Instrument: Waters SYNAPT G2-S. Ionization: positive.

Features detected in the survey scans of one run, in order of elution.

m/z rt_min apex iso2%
254.033 0.85 1.5e4 -
140.017 0.85 1.1e4 -
373.127 0.85 9.2e3 -
584.266 0.85 6.4e3 -
113.029 0.85 6.0e3 -
323.121 0.85 5.8e3 -
365.127 0.85 4.6e3 -
375.223 0.85 4.4e3 -
269.149 0.85 3.7e3 -
238.069 0.85 3.5e3 -
228.054 0.87 5.2e4 -
210.043 0.87 3.2e4 -
184.064 0.87 2.0e4 -
246.064 0.87 1.9e4 -
172.097 0.87 1.5e4 -
212.089 0.87 1.2e4 -
417.153 0.87 1.1e4 -
166.054 0.87 8.9e3 -
188.086 0.87 8.7e3 -
202.075 0.87 7.7e3 -
269.080 0.87 6.9e3 -
358.011 0.87 5.5e3 -
170.076 0.87 5.5e3 -
292.043 0.87 5.2e3 -
255.092 0.87 4.9e3 -
234.071 0.87 4.9e3 -
190.082 0.87 4.2e3 -
297.106 0.87 4.1e3 -
272.044 0.87 4.0e3 -
318.023 0.87 4.0e3 -
313.071 0.87 3.8e3 -
194.079 0.87 3.8e3 -
126.092 0.87 3.6e3 -
511.250 0.88 1.1e4 -
312.006 0.88 5.3e3 -
437.161 0.90 1.4e4 -
319.136 0.90 4.2e3 -
194.104 0.92 4.5e4 -
152.057 0.92 4.1e4 -
294.057 0.92 1.6e4 -
114.066 0.92 1.2e4 -
246.054 0.92 1.0e4 -
320.096 0.92 9.8e3 -
225.091 0.92 7.2e3 -
246.038 0.92 5.7e3 -
174.070 0.92 5.3e3 -
142.018 0.92 4.6e3 -
216.037 0.92 4.6e3 -
182.012 0.92 4.6e3 -
207.990 0.92 4.5e3 -
244.061 0.92 4.2e3 -
273.102 0.92 3.6e3 -
290.159 0.93 1.7e4 -
310.128 0.93 1.5e4 -
137.046 0.93 1.1e4 -
253.116 0.93 1.0e4 -
295.060 0.93 7.2e3 -
305.085 0.93 6.9e3 -
124.076 0.93 6.7e3 -
199.108 0.93 6.5e3 -
163.087 0.93 6.3e3 -
273.181 0.93 5.8e3 -
227.070 0.93 5.1e3 -
243.054 0.93 4.4e3 -
245.100 0.93 3.5e3 -
169.097 0.95 3.1e4 -
211.107 0.95 2.4e4 -
253.049 0.95 2.1e4 -
271.060 0.95 1.1e4 -
162.055 0.95 8.4e3 -
294.181 0.95 5.5e3 -
320.079 0.97 1.8e4 -
196.028 0.97 7.5e3 -
541.260 0.97 7.5e3 -
144.047 0.97 4.2e3 -
220.108 0.99 1.1e4 -
397.044 0.99 1.0e4 -
221.012 0.99 9.2e3 -
203.001 0.99 4.7e3 -
239.022 0.99 4.4e3 -
281.033 0.99 4.0e3 -
381.077 0.99 4.0e3 -
165.055 0.99 3.7e3 -
337.022 0.99 3.7e3 -
440.213 1.00 8.9e3 -
182.049 1.00 5.9e3 -
210.073 1.00 4.2e3 -
332.123 1.00 3.8e3 -
226.038 1.02 2.0e4 -
166.072 1.02 1.7e4 -
334.185 1.02 1.3e4 -
244.049 1.02 7.3e3 -
327.086 1.02 5.6e3 -
313.097 1.02 5.4e3 -
230.060 1.02 4.9e3 -
311.121 1.02 4.3e3 -
431.249 1.02 3.7e3 -
267.077 1.05 1.9e4 -
279.170 1.05 1.2e4 -
181.097 1.05 9.5e3 -
